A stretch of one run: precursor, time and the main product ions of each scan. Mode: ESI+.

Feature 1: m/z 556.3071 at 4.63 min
mass/charge: 111.0430 133.0865 155.0676 180.1014 217.1012 303.1700 305.1552 349.1824 393.2074 437.2361
Height: 44 86 47 100 39 44 63 63 54 48

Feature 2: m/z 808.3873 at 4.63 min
mass/charge: 169.0966 263.1002 268.1637 279.1342 280.1347 360.1536 383.1914 431.1933 502.2634 530.2600
Height: 84 43 66 100 29 66 30 87 46 67

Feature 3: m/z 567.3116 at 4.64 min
mass/charge: 133.0844 177.1096 180.1009 217.1017 261.1291 305.1537 349.1808 564.2870 564.7926 565.2907
Height: 31 23 34 19 26 21 29 57 100 64

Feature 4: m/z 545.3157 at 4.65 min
mass/charge: 120.0812 133.0853 137.0605 155.0706 177.1098 180.1000 195.1210 199.0993 210.0822 239.1486
Height: 35 61 26 39 39 100 30 25 28 29

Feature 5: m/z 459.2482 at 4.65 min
mass/charge: 133.0841 180.1010 181.1033 195.1100 221.1273 303.1679 333.1542 335.2177 349.1848 393.2111
Height: 17 100 23 28 31 28 17 81 20 26

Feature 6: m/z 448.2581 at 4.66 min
mass/charge: 120.0796 133.0844 144.0790 158.0829 166.0884 177.1135 180.1021 193.0970 277.0991 326.1267
Height: 34 33 40 36 55 34 100 53 28 59

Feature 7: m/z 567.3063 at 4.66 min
mass/charge: 120.0807 133.0847 180.0998 199.0956 261.1290 349.1826 393.2079 564.2918 564.7903 565.2925
Height: 29 36 56 27 23 24 24 70 100 28

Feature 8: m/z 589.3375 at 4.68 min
mass/charge: 133.0859 137.0577 177.1104 180.1017 261.1266 290.0806 303.1702 586.2998 586.8073 587.3097
Height: 70 27 25 51 24 26 33 98 100 46

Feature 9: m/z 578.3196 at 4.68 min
mass/charge: 120.0805 133.0856 177.1096 180.1024 199.0965 217.1028 305.1578 349.1832 393.2094 437.2351
Height: 76 100 66 90 80 66 57 74 59 79

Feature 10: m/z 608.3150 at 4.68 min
mass/charge: 177.1115 180.0999 303.1694 305.1554 343.1637 344.1693 482.2283 483.2342 586.3022 608.3192
Height: 12 20 11 12 100 39 17 14 11 60

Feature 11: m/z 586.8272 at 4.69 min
mass/charge: 133.0842 177.1102 180.1025 217.1051 243.1243 261.1314 305.1549 349.1849 437.2336 564.2912
Height: 99 52 100 57 47 61 47 66 69 48

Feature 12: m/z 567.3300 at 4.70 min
mass/charge: 111.0443 113.0596 124.0741 133.0850 155.0688 177.1109 180.1008 243.1225 283.1763 565.2919
Height: 28 29 26 100 37 45 57 28 24 25

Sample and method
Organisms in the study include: Homo sapiens, Rattus norvegicus
MS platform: maXis
Preparation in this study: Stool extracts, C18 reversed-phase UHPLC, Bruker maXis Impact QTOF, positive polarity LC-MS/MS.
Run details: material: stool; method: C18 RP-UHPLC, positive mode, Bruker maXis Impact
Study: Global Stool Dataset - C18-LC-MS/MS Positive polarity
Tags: Stool
